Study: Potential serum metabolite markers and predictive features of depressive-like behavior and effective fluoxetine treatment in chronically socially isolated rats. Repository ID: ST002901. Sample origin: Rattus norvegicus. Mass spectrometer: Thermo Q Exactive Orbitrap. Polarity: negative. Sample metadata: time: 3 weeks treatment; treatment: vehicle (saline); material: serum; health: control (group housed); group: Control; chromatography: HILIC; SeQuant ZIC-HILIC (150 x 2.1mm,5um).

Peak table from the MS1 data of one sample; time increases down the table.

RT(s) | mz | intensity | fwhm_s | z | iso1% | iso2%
1237 | 265.1477 | 8.7e3 | 181 | - | - | -
1237 | 173.1052 | 8.3e3 | 39 | - | - | -
1240 | 116.9085 | 2.1e5 | 33 | - | - | -
1240 | 118.0605 | 8.5e3 | 231 | - | - | -
1246 | 89.0226 | 3.1e5 | 59 | - | - | -
1246 | 89.0341 | 5.1e4 | 13 | - | - | -
1250 | 61.9883 | 4.7e5 | 23 | - | - | -
1250 | 132.8691 | 4.1e5 | 20 | - | - | -
1250 | 75.0090 | 3.7e5 | 23 | - | - | -
1250 | 466.9709 | 8.2e3 | 43 | - | - | -
1253 | 77.0156 | 1.5e4 | 16 | - | - | -
1256 | 384.9355 | 1.1e4 | 72 | - | - | -
1263 | 86.0002 | 1.3e5 | 49 | - | - | -
1263 | 72.9933 | 2.7e4 | 72 | - | - | -
1263 | 89.0420 | 1.7e4 | 56 | - | - | -
1263 | 171.0672 | 9.7e3 | 119 | - | - | -
1263 | 243.9130 | 8.8e3 | 29 | - | - | -
1263 | 127.0044 | 8.3e3 | 86 | - | - | -
1266 | 126.9372 | 4.6e5 | 36 | - | - | -
1266 | 129.0571 | 4.0e5 | 16 | - | - | -
1266 | 118.9054 | 2.4e5 | 20 | - | - | -
1266 | 89.0471 | 6.4e4 | 20 | - | - | -
1266 | 130.9312 | 5.7e4 | 573 | - | - | -
1266 | 173.1191 | 8.6e3 | 115 | - | - | -
1269 | 136.0527 | 8.4e3 | 72 | - | - | -
1273 | 160.8430 | 4.6e5 | 46 | - | - | -
1273 | 75.0090 | 3.5e5 | 13 | - | - | -
1273 | 77.0157 | 1.2e4 | 36 | - | - | -
1273 | 116.0447 | 8.9e3 | 29 | - | - | -
1273 | 236.1057 | 8.6e3 | 36 | - | - | -
1276 | 61.9883 | 4.9e5 | 26 | - | - | -
1276 | 91.0293 | 2.6e5 | 46 | - | - | -
1276 | 86.0002 | 1.5e5 | 26 | - | - | -
1276 | 73.9708 | 9.6e4 | 62 | - | - | -
1276 | 120.9025 | 8.6e4 | 270 | - | - | -
1276 | 83.0255 | 8.5e4 | 412 | - | - | -
1276 | 92.9755 | 6.5e4 | 646 | - | - | -
1276 | 123.0213 | 9.0e3 | 36 | - | - | -
1279 | 162.8401 | 5.3e5 | 89 | - | - | -
1279 | 128.9343 | 3.2e5 | 119 | - | - | -
